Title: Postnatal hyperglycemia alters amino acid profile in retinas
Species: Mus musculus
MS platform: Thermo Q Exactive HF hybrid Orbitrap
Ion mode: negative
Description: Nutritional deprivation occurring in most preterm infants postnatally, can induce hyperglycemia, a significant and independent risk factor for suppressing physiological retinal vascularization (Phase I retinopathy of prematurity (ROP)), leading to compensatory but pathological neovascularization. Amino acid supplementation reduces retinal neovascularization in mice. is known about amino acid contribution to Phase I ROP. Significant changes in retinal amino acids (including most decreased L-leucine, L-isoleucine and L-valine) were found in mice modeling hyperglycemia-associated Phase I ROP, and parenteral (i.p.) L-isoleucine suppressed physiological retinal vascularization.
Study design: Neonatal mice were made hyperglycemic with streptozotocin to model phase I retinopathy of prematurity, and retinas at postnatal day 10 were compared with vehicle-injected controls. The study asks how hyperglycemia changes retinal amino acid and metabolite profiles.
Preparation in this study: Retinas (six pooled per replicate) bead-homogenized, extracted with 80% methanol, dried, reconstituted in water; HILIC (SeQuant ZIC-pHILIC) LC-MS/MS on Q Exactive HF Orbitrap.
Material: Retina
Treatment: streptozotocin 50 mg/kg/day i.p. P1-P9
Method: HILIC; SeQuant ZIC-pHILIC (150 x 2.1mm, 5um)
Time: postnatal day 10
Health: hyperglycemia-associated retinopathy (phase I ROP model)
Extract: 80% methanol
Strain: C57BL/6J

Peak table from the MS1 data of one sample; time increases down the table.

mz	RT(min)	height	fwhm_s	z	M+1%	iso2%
196.0636	0.11	9.6e4	9	-	-	-
199.0061	0.11	8.3e4	8	-	-	-
160.9482	0.11	4.5e4	9	-	-	-
168.0490	0.11	3.4e4	8	-	-	-
161.0442	0.13	1.7e5	5	-	-	-
122.0842	0.13	1.6e5	5	-	-	-
281.2482	0.13	1.5e5	9	1	19	-
161.0079	0.13	1.3e5	5	-	-	-
174.0978	0.13	1.2e5	8	-	-	-
118.0497	0.13	1.1e5	8	-	-	-
165.0397	0.13	1.1e5	9	-	-	-
227.2008	0.13	1.1e5	9	-	-	-
113.0474	0.13	1.1e5	8	-	-	-
131.0337	0.13	1.0e5	5	-	-	-
193.0705	0.13	1.0e5	8	-	-	-
92.0463	0.13	9.8e4	8	-	-	-
128.0704	0.13	9.2e4	8	-	-	-
126.0548	0.13	8.7e4	9	-	-	-
145.0970	0.13	7.7e4	8	-	-	-
266.0889	0.13	7.6e4	5	-	-	-
98.9656	0.13	6.5e4	8	-	-	-
111.0076	0.13	6.4e4	12	-	-	-
154.0563	0.13	6.3e4	5	-	-	-
150.0548	0.13	5.9e4	8	-	-	-
83.0126	0.13	5.8e4	9	-	-	-
199.0752	0.13	4.9e4	9	-	-	-
129.0181	0.13	4.7e4	8	-	-	-
110.0711	0.13	4.7e4	7	-	-	-
185.0808	0.13	4.6e4	5	-	-	-
169.0858	0.13	4.6e4	9	-	-	-
124.0004	0.13	4.6e4	8	-	-	-
104.0341	0.13	4.5e4	8	-	-	-
151.0389	0.13	4.4e4	11	-	-	-
330.9994	0.13	4.0e4	9	-	-	-
269.2118	0.13	3.8e4	9	-	-	-
297.2431	0.13	3.7e4	7	-	-	-
253.2168	0.13	3.6e4	11	-	-	-
165.0658	0.13	3.6e4	8	-	-	-
139.9744	0.13	3.4e4	8	-	-	-
119.0337	0.13	3.3e4	5	-	-	-
211.1331	0.13	3.3e4	11	-	-	-
143.0814	0.13	3.2e4	12	-	-	-
159.0650	0.13	3.2e4	4	-	-	-
279.2324	0.13	2.9e4	4	-	-	-
152.0706	0.13	2.9e4	11	-	-	-
187.0965	0.13	2.7e4	7	-	-	-
201.1122	0.13	2.6e4	8	-	-	-
183.1016	0.13	2.5e4	9	-	-	-
199.0966	0.13	2.5e4	11	-	-	-
219.1746	0.15	1.8e5	16	-	-	-
185.1536	0.15	1.6e5	12	-	-	-
169.0971	0.15	1.3e5	137	-	-	-
114.9350	0.15	1.3e5	5	-	-	-
72.0078	0.15	9.6e4	9	-	-	-
122.0234	0.15	8.2e4	8	-	-	-
213.1852	0.15	7.1e4	9	-	-	-
99.0439	0.15	6.6e4	10	-	-	-
241.2166	0.15	5.0e4	11	-	-	-
97.0283	0.15	4.6e4	11	-	-	-
147.0188	0.15	4.1e4	9	-	-	-
117.0262	0.15	3.9e4	8	-	-	-
136.0392	0.15	3.6e4	9	-	-	-
161.0345	0.15	3.2e4	15	-	-	-
150.0006	0.15	3.2e4	11	-	-	-
169.1222	0.15	3.0e4	9	-	-	-
89.0382	0.15	2.9e4	8	-	-	-
139.0388	0.15	2.9e4	9	-	-	-
155.1065	0.15	2.8e4	16	-	-	-
138.0184	0.15	2.7e4	11	-	-	-
111.0439	0.15	2.4e4	16	-	-	-
118.0286	0.15	2.2e4	6	-	-	-
93.0001	0.17	1.8e5	12	-	-	-
171.0189	0.17	1.2e5	9	1	9	-
162.0185	0.17	8.0e4	11	-	-	-
189.0295	0.17	3.1e4	8	-	-	-
400.8674	0.21	2.4e4	50	-	-	-
118.9170	0.21	2.0e4	8	-	-	-
194.9048	0.24	6.3e4	22	-	-	-
93.0176	0.24	3.8e4	23	-	-	-
117.9274	0.24	2.3e4	20	-	-	-
91.0050	0.26	1.9e4	23	-	-	-
294.9030	0.31	6.6e4	129	-	-	-
193.0721	0.35	1.8e4	7	-	-	-
162.0661	0.56	1.7e5	95	-	-	-
90.0085	0.56	1.4e5	26	-	-	-
144.0555	0.56	1.2e5	93	-	-	-
216.0882	0.56	1.1e5	89	-	-	-
184.0618	0.56	9.7e4	87	-	-	-
187.0615	0.56	9.5e4	27	-	-	-
210.0776	0.56	8.3e4	84	-	-	-
160.0504	0.56	7.9e4	28	-	-	-
185.0823	0.56	7.7e4	16	-	-	-
135.0551	0.56	7.3e4	64	-	-	-
212.0933	0.56	7.0e4	87	-	-	-
214.0725	0.56	6.3e4	86	-	-	-
199.0727	0.56	5.4e4	89	-	-	-
196.0618	0.56	5.2e4	16	-	-	-
155.0351	0.56	4.7e4	7	-	-	-
237.0887	0.56	4.5e4	166	-	-	-
255.0994	0.56	4.3e4	84	-	-	-
241.0836	0.56	4.1e4	56	-	-	-
147.0300	0.56	3.9e4	8	-	-	-
205.0722	0.56	3.7e4	10	-	-	-
143.0351	0.56	3.5e4	19	-	-	-
199.0615	0.56	3.2e4	7	-	-	-
119.0350	0.56	3.1e4	11	-	-	-
178.0611	0.56	3.0e4	8	-	-	-
224.0934	0.56	2.9e4	36	-	-	-
226.0726	0.56	2.8e4	14	-	-	-
182.0462	0.56	2.7e4	83	-	-	-
214.1090	0.56	2.6e4	10	-	-	-
159.0300	0.56	2.6e4	90	-	-	-
215.0930	0.56	2.6e4	10	-	-	-
215.1041	0.56	2.5e4	56	-	-	-
173.0570	0.56	2.4e4	7	-	-	-
215.0677	0.56	2.4e4	23	-	-	-
185.0458	0.56	2.0e4	30	-	-	-
181.0508	0.56	2.0e4	10	-	-	-
172.0505	0.56	1.9e4	38	-	-	-
212.0569	0.56	1.8e4	28	-	-	-
110.0428	0.58	4.5e4	177	-	-	-
158.0711	0.58	4.3e4	40	-	-	-
134.0585	0.58	3.7e4	57	-	-	-
93.0176	0.58	3.0e4	7	-	-	-
251.1045	0.58	2.8e4	11	-	-	-
180.0767	0.58	2.7e4	90	-	-	-
192.0880	0.58	2.6e4	90	-	-	-
121.0587	0.58	2.2e4	87	-	-	-
121.0282	0.62	5.3e4	8	-	-	-
107.0555	0.65	2.0e4	14	-	-	-
125.0707	0.69	2.2e4	122	-	-	-
106.0592	0.71	9.1e4	12	-	-	-
108.0554	0.71	7.5e4	177	-	-	-
107.0547	0.71	3.1e4	32	-	-	-
79.0290	0.71	2.1e4	12	-	-	-
176.0930	0.74	2.0e4	86	-	-	-
107.0239	0.80	1.3e5	97	-	-	-
106.0598	0.80	8.4e4	7	-	-	-
104.0242	0.80	5.1e4	25	-	-	-
146.0460	0.80	3.5e4	20	-	-	-
74.9895	0.80	3.5e4	185	-	-	-
143.0350	0.80	3.1e4	9	-	-	-
94.0399	0.80	3.0e4	45	-	-	-
137.0537	0.80	2.0e4	117	-	-	-
93.0275	0.80	1.9e4	34	-	-	-
106.0205	0.83	6.9e4	19	-	-	-
121.0282	0.83	5.4e4	17	-	-	-
67.0289	0.83	1.8e4	8	-	-	-
107.0554	0.85	2.9e4	9	-	-	-
107.0153	0.85	2.6e4	5	-	-	-
206.9490	0.92	2.8e4	16	-	-	-
312.0107	0.94	2.9e4	128	-	-	-
220.9354	0.94	2.8e4	118	-	-	-
106.0198	0.96	9.1e4	9	-	-	-
143.0350	0.96	3.5e4	7	-	-	-
107.0148	0.96	3.5e4	27	-	-	-
119.0350	0.96	3.1e4	27	-	-	-
106.0600	1.00	5.7e4	9	-	-	-
334.8957	1.03	4.3e4	128	-	-	-
198.9533	1.03	3.6e4	118	-	-	-
194.9388	1.03	2.7e4	129	-	-	-
244.9051	1.03	2.3e4	128	-	-	-
121.0282	1.05	4.5e4	15	-	-	-
298.9130	1.05	3.5e4	118	-	-	-
232.9239	1.05	2.5e4	28	-	-	-
140.9769	1.05	2.2e4	7	-	-	-
116.0241	1.16	1.0e5	47	-	-	-
201.0772	1.16	7.0e4	26	-	-	-
188.0567	1.16	6.7e4	86	-	-	-
228.0883	1.16	6.2e4	47	-	-	-
173.0458	1.16	6.1e4	95	-	-	-
133.0395	1.16	6.0e4	18	-	-	-
156.0555	1.16	6.0e4	18	-	-	-
174.0661	1.16	5.8e4	47	-	-	-
155.0351	1.16	5.2e4	5	-	-	-
169.0508	1.16	4.9e4	16	-	-	-
227.1043	1.16	4.3e4	57	-	-	-
176.0818	1.16	4.0e4	95	-	-	-
142.0398	1.16	3.9e4	16	-	-	-
89.0133	1.16	3.7e4	16	-	-	-
242.1040	1.16	3.5e4	29	-	-	-
199.0616	1.16	3.5e4	5	-	-	-
223.0729	1.16	3.1e4	47	-	-	-
115.0289	1.16	2.9e4	5	-	-	-
147.0551	1.16	2.9e4	7	-	-	-
117.0445	1.16	2.7e4	22	-	-	-
207.0878	1.16	2.6e4	82	-	-	-
232.0832	1.16	2.5e4	52	-	-	-
197.0823	1.16	2.5e4	26	-	-	-
213.0774	1.16	2.4e4	7	-	-	-
158.0347	1.16	2.4e4	5	-	-	-
267.0994	1.16	2.3e4	7	-	-	-
240.0884	1.16	2.3e4	15	-	-	-
181.0508	1.16	2.2e4	5	-	-	-
278.1154	1.16	2.1e4	26	-	-	-
217.0722	1.16	1.9e4	18	-	-	-
253.0837	1.16	1.9e4	23	-	-	-
246.0988	1.16	1.8e4	8	-	-	-
195.0877	1.16	1.8e4	90	-	-	-
166.9562	1.21	9.8e4	132	-	-	-
